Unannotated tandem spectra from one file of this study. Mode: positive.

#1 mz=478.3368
57.0707 100
399.2124 15
100.0765 11
156.1393 7

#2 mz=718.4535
184.0742 100
57.0707 10
102.1284 10
185.0773 4

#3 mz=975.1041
184.0741 100
57.0707 9
782.5701 4
808.5856 4
185.0775 4
760.5842 3

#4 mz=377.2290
184.0741 100
185.0774 4

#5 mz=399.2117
184.0741 100
185.0774 4

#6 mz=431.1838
184.0741 100
57.0707 10
185.0774 4

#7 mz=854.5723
102.1284 100
57.0707 96
753.5021 19
709.4761 18
665.4492 17
621.4235 15
577.3970 15
533.3701 15
371.1642 12
489.3437 12
797.5303 11
445.3172 10
71.0863 10
841.5567 7
401.2902 7
157.0844 7
85.1020 6
542.3405 5
59.0598 5
520.3275 5
83.0860 4
564.3546 4
69.0706 4
103.1318 4
669.4262 3
701.5519 3
586.3674 3
498.3139 3
625.3994 3

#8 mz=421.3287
184.0741 100
102.1284 11
57.0707 9
185.0775 4

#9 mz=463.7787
445.3171 100
399.2130 94
100.0766 88
357.1489 61
156.1393 60
59.0595 51
58.0697 24
158.9652 23
361.2755 10
81.0322 4
386.2797 3

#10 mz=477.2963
184.0741 100
102.1284 11
185.0775 4

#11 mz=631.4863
57.0707 100
399.2130 13
100.0766 11
157.0845 8
156.1393 7
542.3406 6
520.3279 5
498.3147 4

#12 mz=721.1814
184.0741 100
185.0775 4

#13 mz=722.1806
399.2130 100
100.0766 95
542.3406 49
564.3539 44
586.3669 32
608.3816 26
542.8417 26
564.8552 25
575.5045 23
586.8676 16
608.8826 14
630.3920 13
631.4939 9
536.6136 9
651.5349 9
187.0387 7
601.5073 5
630.8944 4
598.4849 4
559.5187 4
565.3588 3

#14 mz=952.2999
760.5845 100
399.2130 37
754.5190 29
357.1489 20
156.1393 20
930.2361 18
520.3279 15
669.4264 12
498.3147 10
733.5555 10
625.3982 9
158.9652 8
520.8289 7
575.5045 7
830.5694 6
713.4503 5
785.5862 5
776.5786 5
498.8163 4
792.5900 4
651.5349 3

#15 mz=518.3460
71.0864 100
146.9830 63
85.1020 63
69.0705 39
498.3136 31
498.8156 16
95.0862 15
361.2751 12
81.0319 12
164.0098 10
97.1024 7
187.0387 7
109.1022 6
387.2896 5
390.2797 4
135.0815 4

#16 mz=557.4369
102.1284 100
57.0707 77
371.1643 13
489.3439 13
533.3702 12
445.3169 10
399.2125 10
71.0863 9
100.0764 9
401.2906 7
157.0846 7
156.1393 6
85.1020 6
103.1318 4
550.6296 4
69.0705 4
355.0723 4
74.0969 3

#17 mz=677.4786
102.1284 100
665.4492 17
533.3702 15
577.3967 15
621.4235 15
371.1643 13
489.3441 12
445.3172 10
157.0844 7
401.2899 7
85.1020 6
83.0859 4
103.1317 4
550.6305 4
69.0705 4
355.0721 4
74.0970 3

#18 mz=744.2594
57.0707 100
399.2125 13
100.0764 11
156.1393 8
520.3278 6
498.3140 4
721.1929 4
158.9652 4
520.8300 3

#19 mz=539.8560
184.0741 100
102.1284 11
185.0775 4

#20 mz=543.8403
184.0741 100
102.1284 11
57.0707 8
185.0775 4

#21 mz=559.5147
102.1284 100
57.0707 72
533.3705 15
371.1642 14
489.3438 12
445.3172 11
71.0863 9
399.2130 9
157.0846 7
401.2903 7
85.1020 6
156.1392 5
59.0595 5
542.3409 5
103.1317 4
69.0705 4
520.3277 4
83.0861 4
116.0534 4
74.0970 4
498.3144 3

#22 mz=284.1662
84.9603 100
84.0816 35
155.9019 18
68.9829 14
229.9059 12
70.0659 9
185.9129 8
110.0720 4

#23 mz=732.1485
184.0741 100
185.0776 4

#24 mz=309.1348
184.0741 100
102.1283 12
185.0775 3

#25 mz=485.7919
184.0741 100
102.1283 12
57.0707 7
185.0775 3

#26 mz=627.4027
533.3699 100
577.3970 99
621.4240 97
489.3434 80
445.3170 69
157.0845 49
401.2902 41
83.0622 31
520.3285 29
103.1318 29
564.3539 26
520.8295 16

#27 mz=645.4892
57.0707 100
100.0767 10
399.2133 10
520.3285 8
156.1392 7
520.8292 4

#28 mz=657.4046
184.0741 100
102.1283 12
185.0775 3

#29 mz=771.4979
184.0741 100
102.1283 12
57.0707 7
760.5856 4
185.0775 3

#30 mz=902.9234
184.0741 100
102.1283 12
57.0707 7
782.5701 5
808.5852 4
760.5849 4
185.0776 3

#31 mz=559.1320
184.0742 100
185.0777 3

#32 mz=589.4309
545.4073 100
589.4348 82
177.1136 70
441.2974 63
501.3766 22
435.3446 10
134.0932 6
457.3505 5

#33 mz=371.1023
184.0741 100
102.1284 13
57.0707 6
185.0776 4

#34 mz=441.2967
57.0350 100
69.0705 9
100.0767 9
73.0476 4
58.0679 4

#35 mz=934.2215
184.0742 100
782.5696 5
185.0777 4
760.5843 4

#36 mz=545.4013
501.3797 100
545.4044 65
457.3529 44
177.1130 37
441.2980 12
413.3231 9
435.3490 4

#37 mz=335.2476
102.1283 100
89.0604 11
71.0862 9
157.0844 7
133.0871 6
85.1019 6
83.0607 5
116.0534 5
103.1317 4
69.0705 4
74.0971 3

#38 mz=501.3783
89.0604 100
133.0871 54
69.0705 35
501.3803 13
95.0865 10
457.3540 8
177.1127 5

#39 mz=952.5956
102.1283 100
903.7435 39
57.0707 37
877.7273 20
709.4764 17
685.4385 17
665.4494 17
621.4236 15
371.1648 14
533.3705 14
577.3967 14
489.3436 12
797.5305 10
871.5788 10
445.3171 10
753.5021 9
71.0862 9
841.5553 8
157.0844 7
401.2906 7
885.5844 7
85.1019 6
715.5495 6
550.6304 5
83.0607 5
116.0534 5
103.1317 4
59.0585 4
355.0727 4
69.0705 4
847.6326 4
701.5491 3
74.0971 3

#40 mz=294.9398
184.0741 100
